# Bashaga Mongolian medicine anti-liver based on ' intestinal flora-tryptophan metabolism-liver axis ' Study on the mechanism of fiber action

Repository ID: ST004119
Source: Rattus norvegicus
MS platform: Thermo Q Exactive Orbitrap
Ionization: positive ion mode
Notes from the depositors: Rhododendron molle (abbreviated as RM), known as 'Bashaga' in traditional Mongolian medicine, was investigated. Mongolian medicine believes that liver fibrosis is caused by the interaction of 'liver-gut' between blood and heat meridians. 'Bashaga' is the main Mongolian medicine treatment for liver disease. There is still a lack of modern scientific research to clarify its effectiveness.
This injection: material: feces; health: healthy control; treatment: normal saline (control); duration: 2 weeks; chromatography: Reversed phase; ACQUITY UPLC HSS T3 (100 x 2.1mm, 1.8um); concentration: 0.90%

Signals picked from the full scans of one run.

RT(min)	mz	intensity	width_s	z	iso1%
2.42	118.1231	3.2e5	15	-	-
2.45	220.1007	1.8e6	6	-	-
2.45	174.1130	1.6e6	10	-	-
2.45	248.1247	1.5e6	8	-	-
2.45	250.1652	1.5e6	6	-	-
2.45	171.1495	1.5e6	19	-	-
2.45	214.1441	1.3e6	10	-	-
2.45	134.0604	1.3e6	8	-	-
2.45	112.0511	1.3e6	13	-	-
2.45	114.0555	1.2e6	10	-	-
2.45	236.9709	1.2e6	6	-	-
2.45	491.2480	1.1e6	8	-	-
2.45	266.0888	9.7e5	13	-	-
2.45	140.1072	9.3e5	10	-	-
2.45	264.1346	9.1e5	19	-	-
2.45	291.1386	9.1e5	6	-	-
2.45	280.1759	8.7e5	8	-	-
2.45	231.1344	8.1e5	19	-	-
2.45	158.1180	8.0e5	27	-	-
2.45	318.1553	7.9e5	10	-	-
2.45	124.0761	7.6e5	13	-	-
2.45	426.1978	7.6e5	13	-	-
2.45	373.1976	7.0e5	15	-	-
2.45	218.1028	7.0e5	15	-	-
2.45	231.0979	6.7e5	13	-	-
2.45	206.1391	6.6e5	11	-	-
2.45	224.1398	6.1e5	12	-	-
2.45	128.1074	4.9e5	17	-	-
2.45	328.1064	4.7e5	6	-	-
2.45	276.1193	4.5e5	6	-	-
2.45	111.0446	4.1e5	31	-	-
2.45	306.1455	4.0e5	34	-	-
2.45	211.1196	3.5e5	6	-	-
2.45	282.1197	3.5e5	6	-	-
2.48	274.1402	2.1e6	12	-	-
2.48	297.1450	2.1e6	17	-	-
2.48	227.1031	2.1e6	10	-	-
2.48	195.1133	2.0e6	10	-	-
2.48	236.1133	1.9e6	8	-	-
2.48	204.1346	1.9e6	8	-	-
2.48	304.1507	1.8e6	13	-	-
2.48	273.1449	1.7e6	17	-	-
2.48	160.1084	1.6e6	10	-	-
2.48	238.0713	1.6e6	8	-	-
2.48	202.1442	1.6e6	15	-	-
2.48	289.1400	1.6e6	10	-	-
2.48	283.1294	1.6e6	21	-	-
2.48	171.1132	1.5e6	13	-	-
2.48	256.1184	1.5e6	17	-	-
2.48	303.1192	1.4e6	8	-	-
2.48	224.0921	1.3e6	10	-	-
2.48	218.0850	1.3e6	10	-	-
2.48	154.0250	1.3e6	6	-	-
2.48	238.1078	1.3e6	17	-	-
2.48	186.1241	1.3e6	8	-	-
2.48	188.1285	1.3e6	28	-	-
2.48	126.0554	1.2e6	10	-	-
2.48	174.0765	1.2e6	8	-	-
2.48	226.0714	1.2e6	8	-	-
2.48	371.1820	1.2e6	17	-	-
2.48	150.0778	1.2e6	8	-	-
2.48	211.1082	1.1e6	17	-	-
2.48	268.1548	1.1e6	6	-	-
2.48	181.0975	1.1e6	13	-	-
2.48	200.1285	1.1e6	13	-	-
2.48	199.1082	1.1e6	17	-	-
2.48	254.1138	1.1e6	17	-	-
2.48	245.1138	1.0e6	13	-	-
2.48	237.1238	9.7e5	31	-	-
2.48	202.1190	9.7e5	13	-	-
2.48	302.1350	9.6e5	10	-	-
2.48	250.1112	9.4e5	8	-	-
2.48	256.0819	9.4e5	12	-	-
2.48	232.1184	9.4e5	15	-	-
2.48	288.1559	9.3e5	15	-	-
2.48	156.0771	9.1e5	21	-	-
2.48	305.1348	8.9e5	10	-	-
2.48	278.1139	8.7e5	10	-	-
2.48	215.1031	8.2e5	15	-	-
2.48	186.1129	8.1e5	13	-	-
2.48	172.0971	8.0e5	13	-	-
2.48	309.1559	7.8e5	8	-	-
2.48	269.1610	7.5e5	8	-	-
2.48	303.1555	7.5e5	12	-	-
2.48	175.1193	7.4e5	15	-	-
2.48	128.0710	7.2e5	21	-	-
2.48	234.0984	7.1e5	10	-	-
2.48	175.1082	6.6e5	10	-	-
2.48	228.0983	6.1e5	13	-	-
2.48	278.1238	6.0e5	19	-	-
2.48	284.0997	5.9e5	6	-	-
2.48	197.0929	5.9e5	23	-	-
2.48	316.1509	5.7e5	12	-	-
2.48	276.1559	5.7e5	15	-	-
2.48	228.0870	5.7e5	19	-	-
2.48	147.1131	5.5e5	21	-	-
2.48	333.1661	5.2e5	10	-	-
2.48	334.1613	4.8e5	8	-	-
2.48	268.1296	4.7e5	21	-	-
2.48	155.1181	4.6e5	8	-	-
